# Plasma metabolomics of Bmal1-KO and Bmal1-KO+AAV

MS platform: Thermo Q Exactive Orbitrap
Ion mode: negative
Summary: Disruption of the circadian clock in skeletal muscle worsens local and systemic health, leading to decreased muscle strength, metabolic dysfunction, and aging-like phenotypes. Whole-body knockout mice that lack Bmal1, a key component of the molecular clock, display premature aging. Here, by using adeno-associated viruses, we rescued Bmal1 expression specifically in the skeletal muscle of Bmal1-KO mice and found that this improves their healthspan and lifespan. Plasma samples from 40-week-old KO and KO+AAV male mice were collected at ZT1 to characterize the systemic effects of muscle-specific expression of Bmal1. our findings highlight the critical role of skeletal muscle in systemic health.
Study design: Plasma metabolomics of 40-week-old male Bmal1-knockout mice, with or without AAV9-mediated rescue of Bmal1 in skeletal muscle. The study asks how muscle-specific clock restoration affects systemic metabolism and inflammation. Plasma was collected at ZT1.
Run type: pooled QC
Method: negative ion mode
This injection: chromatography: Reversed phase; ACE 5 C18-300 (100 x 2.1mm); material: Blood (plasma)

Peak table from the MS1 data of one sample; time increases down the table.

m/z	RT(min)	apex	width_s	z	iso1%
142.996	7.03	5.4e4	115	-	-
446.905	7.03	2.2e4	41	-	-
196.984	7.04	1.2e5	7	1	7
140.046	7.04	2.2e4	53	-	-
173.045	7.04	2.0e4	35	-	-
256.955	7.04	5.9e4	5	1	11
184.991	7.04	2.3e4	4	-	-
239.040	7.04	2.1e4	4	-	-
129.056	7.05	1.3e5	70	-	-
117.055	7.05	1.1e5	42	1	7
150.983	7.05	1.1e5	338	-	-
108.996	7.05	7.4e4	2	-	-
226.966	7.05	6.6e4	69	-	-
310.930	7.05	5.1e4	63	-	-
378.918	7.05	3.6e4	60	-	-
137.035	7.05	2.9e4	72	-	-
171.027	7.05	2.5e4	69	-	-
283.007	7.05	2.3e4	2	-	-
193.017	7.05	2.1e4	2	-	-
316.947	7.05	1.1e5	62	1	8
90.027	7.05	4.8e4	38	-	-
99.008	7.05	4.0e4	101	-	-
106.980	7.05	3.0e4	3	-	-
520.909	7.05	2.8e4	60	-	-
230.955	7.05	2.4e4	6	-	-
147.066	7.05	2.0e4	4	-	-
228.960	7.06	6.1e4	6	-	-
384.935	7.06	5.1e4	61	-	-
452.922	7.06	3.9e4	61	-	-
83.036	7.06	3.6e4	26	-	-
242.943	7.06	1.5e5	69	-	-
123.009	7.06	2.4e4	32	-	-
199.007	7.06	2.3e4	22	-	-
96.969	7.06	8.7e4	8	-	-
96.960	7.06	6.0e4	3	-	-
294.953	7.06	2.1e4	62	-	-
129.976	7.07	7.5e4	63	-	-
231.136	7.07	2.1e4	2	-	-
72.992	7.12	6.7e4	2	-	-
175.061	7.12	2.8e4	13	-	-
72.992	7.14	7.6e4	11	-	-
96.960	7.14	5.8e4	4	-	-
95.025	7.16	2.3e4	77	-	-
155.046	7.17	2.0e4	73	-	-
199.059	7.20	2.2e4	7	-	-
92.006	7.21	5.5e4	6	-	-
122.036	7.22	2.7e4	22	-	-
96.969	7.25	8.5e4	10	-	-
185.043	7.28	2.5e4	32	-	-
141.055	7.28	2.3e4	4	-	-
197.043	7.28	2.1e4	11	-	-
92.006	7.29	5.4e4	8	-	-
107.025	7.29	2.9e4	76	-	-
175.959	7.32	4.8e4	320	-	-
171.012	7.35	2.3e4	3	-	-
96.969	7.35	8.4e4	11	-	-
180.899	7.35	4.0e4	1	-	-
92.927	7.35	2.7e4	1	-	-
122.036	7.35	2.6e4	7	-	-
160.842	7.35	2.0e4	1	-	-
92.006	7.39	5.6e4	2	-	-
130.983	7.40	5.8e4	304	-	-
189.077	7.40	2.1e4	10	-	-
390.178	7.41	4.7e4	2	1	23
213.038	7.41	2.0e4	21	-	-
167.032	7.42	4.1e4	21	-	-
231.136	7.43	5.2e4	2	1	7
119.947	7.44	2.6e4	8	-	-
218.989	7.45	9.0e4	2	1	9
197.963	7.45	6.6e4	8	-	-
635.068	7.45	4.9e4	2	1	30
187.061	7.45	4.3e4	9	-	-
146.966	7.45	3.4e4	6	-	-
374.989	7.45	3.0e4	3	-	-
122.036	7.45	2.9e4	4	-	-
348.968	7.45	2.8e4	3	-	-
85.029	7.45	2.4e4	2	-	-
317.030	7.45	1.3e5	3	1	12
353.007	7.45	1.0e5	2	1	13
453.006	7.45	8.2e4	3	1	18
379.001	7.45	7.8e4	2	1	12
240.996	7.45	7.3e4	2	-	-
92.006	7.45	6.0e4	5	-	-
154.996	7.45	4.6e4	101	-	-
446.988	7.45	3.9e4	2	-	-
591.104	7.45	3.6e4	2	1	22
657.050	7.45	3.4e4	2	1	23
520.992	7.45	3.2e4	3	-	-
240.984	7.45	2.9e4	2	1	11
151.001	7.45	2.2e4	2	-	-
400.992	7.45	2.1e4	2	-	-
174.002	7.45	7.9e4	4	-	-
201.038	7.45	5.3e4	3	-	-
165.019	7.45	3.3e4	11	-	-
199.022	7.45	2.2e4	3	-	-
224.999	7.46	8.5e4	4	-	-
146.983	7.46	4.5e4	4	-	-
187.022	7.46	2.6e4	3	-	-
316.947	7.49	9.0e4	3	1	7
96.960	7.49	4.9e4	8	-	-
384.935	7.49	4.1e4	3	-	-
306.919	7.49	2.0e4	3	-	-
378.918	7.49	2.7e4	3	-	-
452.923	7.50	2.9e4	3	-	-
520.909	7.50	2.0e4	2	-	-
238.931	7.50	2.9e4	3	-	-
127.040	7.51	4.2e4	26	-	-
201.038	7.51	5.0e4	1	-	-
146.961	7.52	7.9e4	339	-	-
88.011	7.52	2.2e4	2	-	-
294.514	7.52	4.3e4	2	-	-
171.020	7.52	3.7e4	41	-	-
233.048	7.52	6.6e4	2	-	-
128.035	7.52	3.0e4	5	-	-
637.069	7.52	2.3e4	2	-	-
278.070	7.52	2.0e4	2	-	-
657.052	7.53	7.3e4	3	1	36
629.055	7.53	6.2e4	2	1	21
374.990	7.53	5.3e4	4	-	-
651.038	7.53	3.4e4	2	-	-
431.010	7.53	2.5e4	3	-	-
319.008	7.53	1.1e5	3	-	-
348.969	7.53	7.5e4	2	-	-
931.123	7.53	6.5e4	2	1	49
85.028	7.53	5.8e4	2	-	-
400.993	7.53	4.0e4	3	-	-
339.013	7.53	3.8e4	3	-	-
154.983	7.53	3.3e4	3	-	-
953.109	7.53	3.3e4	1	-	-
295.481	7.53	2.8e4	1	-	-
317.030	7.53	1.1e5	2	-	-
347.960	7.53	7.3e4	2	-	-
77.005	7.53	3.3e4	1	-	-
407.064	7.53	3.0e4	2	-	-
311.044	7.53	2.8e4	2	-	-
327.038	7.53	2.4e4	2	-	-
88.003	7.54	8.7e4	2	-	-
233.031	7.54	2.1e4	1	-	-
453.005	7.54	1.2e5	4	1	13
170.960	7.54	3.2e4	2	-	-
251.023	7.54	2.6e4	2	-	-
148.051	7.54	2.3e4	27	-	-
446.988	7.54	7.8e4	3	-	-
520.992	7.54	3.3e4	4	-	-
725.042	7.54	2.2e4	3	-	-
514.975	7.55	2.3e4	4	-	-
174.002	7.56	8.2e4	2	-	-
197.963	7.56	6.2e4	6	-	-
201.038	7.56	5.1e4	1	-	-
146.966	7.56	3.3e4	13	-	-
187.022	7.56	2.5e4	1	-	-
224.999	7.56	8.1e4	2	-	-
142.996	7.56	5.0e4	15	-	-
83.035	7.56	2.2e4	1	-	-
217.012	7.58	2.9e4	2	-	-
227.041	7.58	1.0e5	2	1	9
129.976	7.60	8.3e4	14	-	-
96.960	7.60	4.7e4	6	-	-
88.003	7.60	8.8e4	7	-	-
310.930	7.62	4.8e4	14	-	-
122.036	7.62	2.6e4	16	-	-
520.909	7.62	2.8e4	12	-	-
96.960	7.63	4.6e4	2	-	-
84.990	7.63	2.9e4	15	-	-
384.935	7.64	5.0e4	13	1	6
295.139	7.64	3.3e4	2	-	-
588.897	7.64	2.2e4	12	-	-
88.987	7.66	1.5e5	7	-	-
159.979	7.66	5.2e4	321	-	-
92.006	7.66	5.6e4	7	-	-
96.960	7.66	4.4e4	7	-	-
160.976	7.67	5.9e4	339	-	-
275.114	7.68	2.7e4	3	-	-
88.003	7.68	8.7e4	27	-	-
452.922	7.69	4.2e4	13	-	-
178.949	7.69	2.9e4	16	-	-
316.947	7.71	1.0e5	14	-	-
446.905	7.72	2.0e4	13	-	-
228.960	7.73	3.7e4	15	-	-
203.092	7.74	2.6e4	7	-	-
83.036	7.75	2.7e4	14	-	-
294.953	7.75	2.2e4	13	-	-
146.058	7.76	4.2e4	2	-	-
378.918	7.76	3.5e4	13	-	-
114.989	7.77	4.3e4	16	-	-
347.960	7.77	3.5e4	1	-	-
164.957	7.77	2.8e4	15	-	-
514.284	7.77	2.4e4	1	-	-
299.918	7.77	2.2e4	2	-	-
320.886	7.77	2.0e4	2	-	-
231.931	7.78	1.6e5	2	1	10
126.881	7.78	1.5e5	1	-	-
172.868	7.78	1.4e5	1	-	-
104.954	7.78	1.4e5	2	-	-
128.959	7.78	1.3e5	2	-	-
164.836	7.78	1.3e5	1	-	-
136.910	7.78	1.2e5	1	-	-
132.868	7.78	1.1e5	15	-	-
258.915	7.78	1.1e5	2	-	-
134.865	7.78	1.0e5	15	-	-
164.927	7.78	9.9e4	2	-	-
102.948	7.78	9.8e4	2	-	-
128.878	7.78	8.8e4	1	-	-
92.927	7.78	8.3e4	2	-	-
182.896	7.78	8.2e4	1	-	-
187.942	7.78	7.2e4	2	-	-
326.903	7.78	6.0e4	2	-	-
188.933	7.78	6.0e4	2	-	-
94.925	7.78	5.5e4	2	-	-
238.931	7.78	5.2e4	2	-	-
170.944	7.78	5.2e4	2	-	-
144.943	7.78	4.7e4	2	-	-
138.907	7.78	4.2e4	1	-	-
229.915	7.78	4.1e4	2	-	-
136.863	7.78	4.0e4	15	-	-
347.003	7.78	3.8e4	2	-	-
240.910	7.78	3.6e4	2	-	-
166.924	7.78	3.6e4	2	-	-
306.919	7.78	3.5e4	13	-	-
148.949	7.78	3.3e4	2	-	-
394.890	7.78	3.1e4	1	-	-
189.931	7.78	2.5e4	1	-	-
158.846	7.78	2.5e4	1	-	-
316.874	7.78	2.5e4	1	-	-
264.934	7.78	2.1e4	2	-	-
145.942	7.78	2.1e4	2	-	-
215.067	7.78	2.1e4	2	-	-
118.931	7.78	2.1e4	1	-	-
174.864	7.78	2.0e4	1	-	-
152.978	7.78	8.2e4	321	-	-
154.996	7.78	3.8e4	15	-	-
225.061	7.78	2.5e4	2	-	-
410.063	7.79	8.3e4	1	-	-
318.115	7.79	7.5e4	1	-	-
420.018	7.79	2.8e4	1	-	-
119.947	7.79	2.5e4	2	-	-
199.022	7.79	2.5e4	1	-	-
343.080	7.79	1.0e5	2	-	-
404.046	7.79	4.8e4	2	-	-
358.050	7.79	3.6e4	2	-	-
93.007	7.79	3.0e4	118	-	-
334.043	7.79	2.3e4	1	-	-
303.092	7.79	2.1e4	1	-	-
320.081	7.80	1.1e5	5	1	32
332.047	7.80	6.2e4	2	-	-
495.146	7.80	4.0e4	3	-	-
189.112	7.80	3.8e4	1	-	-
105.019	7.80	3.8e4	2	-	-
353.034	7.80	3.7e4	1	-	-
514.138	7.80	3.5e4	1	-	-
185.082	7.80	3.4e4	2	-	-
351.023	7.80	2.6e4	1	-	-
113.060	7.80	2.4e4	1	-	-
241.070	7.80	2.4e4	1	-	-
92.006	7.80	7.3e4	19	-	-
267.061	7.80	5.4e4	1	-	-
177.040	7.80	5.4e4	6	-	-
136.051	7.80	4.0e4	3	-	-
175.097	7.80	3.9e4	2	-	-
282.030	7.80	3.7e4	1	-	-
326.059	7.80	3.6e4	1	-	-
153.019	7.80	3.4e4	2	-	-
139.003	7.80	2.6e4	1	-	-
147.029	7.80	7.4e4	4	-	-
96.960	7.80	6.8e4	12	-	-
80.974	7.80	6.6e4	4	-	-
209.113	7.80	6.3e4	1	-	-
337.062	7.80	5.9e4	2	-	-
119.035	7.80	5.8e4	2	-	-
340.080	7.80	5.3e4	3	-	-
147.066	7.80	4.9e4	4	-	-
691.284	7.80	4.2e4	2	-	-
394.036	7.80	2.1e4	1	-	-
179.056	7.81	1.5e5	5	-	-
513.134	7.81	1.3e5	2	-	-
675.241	7.81	1.3e5	2	1	40
205.799	7.81	1.2e5	2	-	-
280.034	7.81	1.1e5	3	-	-
680.255	7.81	1.0e5	1	1	58
894.376	7.81	8.2e4	2	-	-
173.045	7.81	7.5e4	2	-	-
83.024	7.81	7.1e4	17	-	-
643.289	7.81	7.0e4	2	-	-
173.009	7.81	6.8e4	3	-	-
290.144	7.81	6.2e4	3	-	-
103.003	7.81	6.0e4	3	-	-
494.153	7.81	5.4e4	1	-	-
163.025	7.81	2.5e4	3	-	-
172.992	7.81	2.4e4	3	-	-
674.236	7.81	1.7e5	2	-	-
529.178	7.81	1.6e5	3	-	-
206.353	7.81	8.8e4	1	-	-
111.008	7.81	8.1e4	3	-	-
554.137	7.81	7.0e4	2	-	-
261.041	7.81	6.2e4	4	-	-
70.795	7.81	2.5e4	2	-	-
453.167	7.81	1.1e5	2	-	-
189.076	7.81	9.8e4	3	-	-
201.076	7.81	9.6e4	4	-	-
393.034	7.81	7.7e4	3	-	-
254.086	7.81	3.3e4	2	-	-
482.188	7.81	3.2e4	2	-	-
733.272	7.81	3.1e4	2	-	-
658.265	7.82	1.7e5	2	1	60
96.969	7.82	1.2e5	26	-	-
851.384	7.82	8.9e4	3	1	74
162.982	7.82	5.9e4	3	-	-
159.030	7.82	3.6e4	5	-	-
133.014	7.82	3.4e4	3	-	-
73.014	7.82	3.4e4	2	-	-
231.088	7.82	3.3e4	4	-	-
141.019	7.82	2.2e4	10	-	-
222.097	7.82	1.7e5	2	-	-
161.045	7.82	1.7e5	442	-	-
228.082	7.82	1.6e5	4	-	-
131.034	7.82	1.3e5	4	-	-
339.075	7.82	1.1e5	2	-	-
187.061	7.82	1.0e5	3	-	-
690.281	7.82	9.8e4	3	-	-
113.024	7.82	7.9e4	8	-	-
323.180	7.82	7.9e4	3	-	-
215.091	7.82	6.6e4	4	-	-
263.054	7.82	5.3e4	4	-	-
132.079	7.82	3.6e4	3	-	-
143.035	7.82	1.4e5	4	-	-
238.090	7.82	1.2e5	3	-	-
498.166	7.82	1.1e5	3	-	-
661.263	7.82	1.0e5	3	1	64
135.030	7.82	9.8e4	1	-	-
642.287	7.82	9.6e4	3	-	-
175.061	7.82	9.5e4	3	-	-
206.354	7.82	9.0e4	2	-	-
481.184	7.82	8.8e4	3	-	-
666.289	7.82	8.4e4	3	-	-
205.854	7.82	6.9e4	3	-	-
193.034	7.82	6.0e4	6	-	-
887.353	7.82	5.9e4	2	-	-
184.991	7.82	3.2e4	4	-	-
493.149	7.83	1.2e5	2	-	-
205.848	7.83	9.8e4	3	-	-
155.071	7.83	9.2e4	2	-	-
243.081	7.83	8.6e4	3	-	-
407.172	7.83	8.5e4	2	-	-
500.159	7.83	8.3e4	3	-	-
448.147	7.83	7.7e4	3	-	-
272.074	7.83	7.5e4	3	-	-
129.019	7.83	6.9e4	4	-	-
519.152	7.83	6.3e4	2	-	-
229.070	7.83	5.1e4	5	-	-
663.272	7.83	5.0e4	3	-	-
273.083	7.83	1.6e5	4	-	-
893.372	7.83	1.1e5	3	-	-
530.181	7.83	5.7e4	1	-	-
213.076	7.83	4.9e4	4	-	-
199.061	7.83	9.7e4	3	-	-
154.063	7.83	8.4e4	2	-	-
116.928	7.83	7.5e4	2	-	-
236.074	7.83	5.8e4	3	-	-
146.053	7.83	4.9e4	4	-	-
106.041	7.83	4.4e4	1	-	-
141.055	7.83	4.2e4	3	-	-
429.153	7.83	4.2e4	1	-	-
284.096	7.84	1.7e5	3	1	25
157.050	7.84	8.6e4	5	-	-
187.098	7.84	7.0e4	5	-	-
115.003	7.84	5.9e4	2	-	-
169.014	7.84	3.4e4	2	-	-
726.250	7.84	3.3e4	1	-	-
215.055	7.84	3.3e4	1	-	-
245.103	7.84	3.2e4	1	-	-
880.338	7.84	2.5e4	1	-	-
173.082	7.84	1.1e5	5	-	-
296.070	7.84	7.2e4	2	-	-
732.268	7.84	5.9e4	4	1	34
172.958	7.84	5.5e4	2	-	-
380.066	7.84	6.0e4	1	-	-
175.097	7.84	3.2e4	2	-	-
321.083	7.84	3.0e4	2	-	-
255.087	7.84	3.0e4	2	-	-
353.034	7.84	2.7e4	2	-	-
153.019	7.84	2.3e4	2	-	-
138.020	7.84	2.3e4	14	-	-
333.039	7.84	2.1e4	1	-	-
117.056	7.85	8.1e4	143	-	-
189.112	7.85	3.6e4	2	-	-
267.060	7.85	3.1e4	1	-	-
169.051	7.85	3.1e4	3	-	-
571.166	7.85	5.2e4	2	1	32
339.056	7.85	4.2e4	2	-	-
358.049	7.85	4.1e4	2	-	-
316.099	7.85	3.4e4	1	-	-
339.165	7.85	2.8e4	2	-	-
388.068	7.85	2.3e4	2	-	-
318.114	7.86	9.6e4	1	1	15
410.063	7.86	9.5e4	2	1	19
404.046	7.86	5.5e4	2	1	31
304.099	7.86	2.7e4	1	-	-
122.036	7.86	2.1e4	17	-	-
334.044	7.86	2.1e4	2	-	-
201.038	7.86	8.8e4	1	-	-
